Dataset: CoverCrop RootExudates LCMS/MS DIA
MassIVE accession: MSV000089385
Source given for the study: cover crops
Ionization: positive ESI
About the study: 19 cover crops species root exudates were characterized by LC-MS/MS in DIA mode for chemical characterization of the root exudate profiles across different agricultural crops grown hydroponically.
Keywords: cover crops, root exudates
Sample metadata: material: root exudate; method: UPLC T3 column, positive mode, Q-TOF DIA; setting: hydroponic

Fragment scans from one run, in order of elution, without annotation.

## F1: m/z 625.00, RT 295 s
	450.294 : 100
	184.074 : 47
	468.237 : 26
	451.297 : 23
	104.108 : 21
	114.092 : 18
	463.326 : 15
	233.202 : 13
	384.204 : 12
	549.362 : 9
	553.319 : 8
	210.149 : 7
	133.087 : 7
	151.123 : 7
	365.195 : 7
	311.184 : 6
	450.226 : 6
	307.153 : 6
	569.313 : 6
	428.313 : 6
	561.363 : 6
	567.300 : 5
	469.240 : 5
	449.262 : 5
	613.341 : 5
	431.145 : 4
	410.301 : 4
	228.160 : 4
	322.247 : 4
	384.707 : 4
	464.329 : 4
	120.081 : 4
	146.061 : 4
	177.114 : 3
	452.299 : 3
	89.061 : 3

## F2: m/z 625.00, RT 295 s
	450.294 : 100
	184.074 : 65
	468.236 : 37
	104.107 : 29
	384.205 : 27
	233.202 : 26
	114.092 : 24
	451.298 : 23
	549.362 : 21
	463.326 : 18
	151.123 : 17
	553.320 : 17
	133.087 : 15
	569.312 : 14
	365.194 : 13
	561.362 : 12
	567.299 : 12
	613.340 : 11
	210.149 : 11
	449.262 : 10
	384.707 : 10
	307.153 : 9
	450.226 : 9
	469.239 : 8
	311.184 : 8
	525.289 : 8
	177.111 : 7
	89.060 : 7
	228.160 : 6
	69.045 : 6
	550.365 : 6
	381.195 : 6
	91.054 : 6
	583.330 : 6
	431.144 : 6
	120.081 : 5

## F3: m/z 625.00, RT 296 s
	450.293 : 100
	184.073 : 82
	233.201 : 68
	384.204 : 51
	549.363 : 48
	468.236 : 46
	114.092 : 46
	151.123 : 43
	553.320 : 39
	104.107 : 35
	567.298 : 31
	133.088 : 29
	365.194 : 27
	569.312 : 27
	561.361 : 25
	463.325 : 22
	451.296 : 22
	613.340 : 20
	449.262 : 19
	384.707 : 18
	69.045 : 18
	583.329 : 18
	177.111 : 15
	307.151 : 15
	210.150 : 14
	525.287 : 14
	550.363 : 13
	89.060 : 13
	381.193 : 12
	234.205 : 12
	228.161 : 11
	450.227 : 11
	311.183 : 10
	120.082 : 10
	469.240 : 10

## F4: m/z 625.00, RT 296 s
	233.202 : 100
	549.362 : 67
	114.092 : 62
	567.300 : 60
	151.123 : 59
	450.293 : 57
	184.074 : 57
	553.319 : 49
	384.204 : 42
	365.194 : 39
	561.363 : 35
	583.330 : 30
	468.236 : 28
	133.088 : 27
	104.107 : 24
	569.311 : 23
	463.326 : 22
	69.045 : 21
	613.340 : 19
	210.149 : 19
	307.152 : 19
	449.262 : 18
	550.364 : 17
	568.303 : 16
	120.081 : 16
	234.204 : 16
	228.162 : 15
	91.055 : 14
	611.324 : 14
	554.324 : 14
	562.370 : 14
	445.203 : 14
	367.208 : 14
	384.706 : 13
	146.061 : 13
	525.288 : 12

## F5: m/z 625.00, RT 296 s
	233.203 : 100
	567.300 : 92
	549.363 : 79
	114.092 : 75
	553.320 : 70
	151.123 : 59
	365.195 : 54
	583.330 : 39
	561.362 : 34
	184.074 : 32
	450.293 : 30
	384.204 : 28
	445.206 : 27
	463.326 : 26
	550.366 : 25
	69.045 : 25
	307.153 : 24
	568.304 : 24
	569.311 : 23
	210.150 : 22
	120.082 : 22
	133.087 : 21
	581.283 : 20
	228.162 : 20
	91.055 : 19
	611.325 : 18
	554.325 : 17
	361.220 : 16
	311.183 : 16
	263.124 : 16
	501.244 : 16
	104.108 : 16
	367.209 : 16
	562.370 : 16
	234.205 : 15
	227.175 : 15

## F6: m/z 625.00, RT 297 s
	567.299 : 100
	553.320 : 86
	114.092 : 74
	549.363 : 65
	233.202 : 57
	365.194 : 50
	151.123 : 34
	445.205 : 30
	463.325 : 29
	568.302 : 26
	307.153 : 26
	561.364 : 23
	581.283 : 22
	311.184 : 22
	210.149 : 21
	583.330 : 21
	554.322 : 21
	91.055 : 20
	120.081 : 20
	491.322 : 20
	550.366 : 18
	367.210 : 18
	184.074 : 17
	361.220 : 17
	133.088 : 16
	100.112 : 16
	351.226 : 16
	569.306 : 16
	207.067 : 15
	263.123 : 15
	128.063 : 14
	228.160 : 14
	146.061 : 14
	611.323 : 14
	227.176 : 14
	302.213 : 14

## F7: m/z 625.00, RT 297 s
	567.299 : 100
	553.320 : 94
	114.092 : 67
	549.362 : 45
	365.194 : 44
	463.325 : 34
	302.212 : 25
	568.302 : 25
	233.202 : 24
	554.323 : 22
	210.149 : 21
	307.154 : 21
	445.206 : 20
	581.279 : 20
	311.183 : 19
	120.081 : 17
	91.055 : 17
	151.122 : 16
	367.209 : 16
	361.221 : 15
	491.320 : 14
	569.300 : 14
	100.113 : 13
	550.367 : 13
	128.065 : 13
	105.071 : 13
	561.364 : 13
	228.161 : 13
	146.060 : 13
	149.024 : 12
	172.113 : 12
	135.081 : 12
	115.055 : 12
	351.228 : 12
	112.113 : 11
	207.065 : 11

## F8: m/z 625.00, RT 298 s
	567.299 : 100
	553.320 : 96
	114.092 : 56
	302.212 : 45
	463.325 : 45
	365.194 : 41
	549.363 : 38
	568.303 : 28
	554.323 : 24
	311.184 : 23
	581.279 : 20
	307.153 : 18
	210.149 : 18
	120.082 : 17
	158.096 : 16
	491.321 : 16
	367.209 : 15
	91.055 : 15
	487.252 : 14
	100.112 : 14
	172.112 : 13
	361.219 : 13
	146.061 : 13
	228.160 : 12
	569.302 : 12
	233.203 : 12
	149.024 : 12
	128.065 : 12
	550.366 : 12
	115.054 : 11
	207.066 : 11
	105.070 : 11
	445.206 : 11
	464.327 : 11
	303.214 : 11
	135.080 : 11

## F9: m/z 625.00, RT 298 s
	553.320 : 100
	567.300 : 74
	302.212 : 52
	114.092 : 48
	463.326 : 34
	549.363 : 32
	365.193 : 29
	554.324 : 25
	158.097 : 25
	311.183 : 21
	568.303 : 18
	172.113 : 17
	307.154 : 17
	581.281 : 15
	120.081 : 15
	210.150 : 15
	367.207 : 14
	487.253 : 14
	91.055 : 13
	491.321 : 13
	361.219 : 12
	100.113 : 12
	450.294 : 11
	115.055 : 11
	303.214 : 11
	149.023 : 11
	265.118 : 11
	146.061 : 11
	569.299 : 10
	228.162 : 10
	423.243 : 10
	207.067 : 10
	128.065 : 9
	449.264 : 9
	119.086 : 9
	105.070 : 9

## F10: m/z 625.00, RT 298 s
	553.320 : 100
	567.299 : 45
	302.212 : 41
	114.092 : 34
	549.363 : 28
	158.097 : 25
	365.193 : 24
	554.323 : 24
	463.326 : 22
	450.294 : 18
	311.183 : 17
	581.280 : 14
	172.112 : 13
	210.149 : 13
	307.153 : 12
	120.081 : 11
	568.304 : 11
	367.209 : 11
	202.160 : 10
	491.321 : 10
	91.055 : 9
	146.061 : 9
	487.254 : 9
	265.117 : 9
	115.055 : 9
	550.366 : 9
	569.298 : 9
	361.220 : 9
	149.024 : 8
	303.214 : 8
	449.262 : 8
	128.065 : 8
	100.113 : 8
	105.071 : 8
	423.246 : 8
	119.086 : 7

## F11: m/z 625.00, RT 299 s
	553.320 : 100
	567.300 : 29
	114.092 : 27
	450.294 : 27
	554.323 : 25
	549.364 : 22
	302.212 : 21
	158.097 : 21
	365.194 : 20
	120.081 : 11
	463.326 : 11
	210.150 : 9
	202.160 : 9
	172.113 : 9
	311.183 : 9
	265.119 : 9
	581.281 : 8
	367.208 : 8
	307.152 : 8
	504.271 : 8
	568.302 : 8
	91.054 : 8
	115.055 : 7
	491.321 : 7
	569.297 : 7
	361.220 : 7
	146.061 : 6
	100.113 : 6
	128.066 : 6
	105.071 : 6
	550.367 : 6
	228.160 : 6
	451.297 : 6
	156.078 : 6
	149.024 : 6
	227.176 : 6

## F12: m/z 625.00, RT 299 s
	553.320 : 100
	450.293 : 30
	554.323 : 25
	567.298 : 23
	114.092 : 21
	365.194 : 17
	549.362 : 15
	158.097 : 12
	120.081 : 9
	265.118 : 8
	302.211 : 7
	504.271 : 7
	451.297 : 7
	210.149 : 7
	146.061 : 7
	581.279 : 6
	569.296 : 6
	156.077 : 6
	202.160 : 6
	463.326 : 6
	307.153 : 6
	91.055 : 6
	568.304 : 6
	555.326 : 5
	133.088 : 5
	172.113 : 5
	115.054 : 5
	449.261 : 5
	367.208 : 5
	128.065 : 5
	491.320 : 5
	227.174 : 5
	561.362 : 5
	228.161 : 5
	531.338 : 4
	105.070 : 4
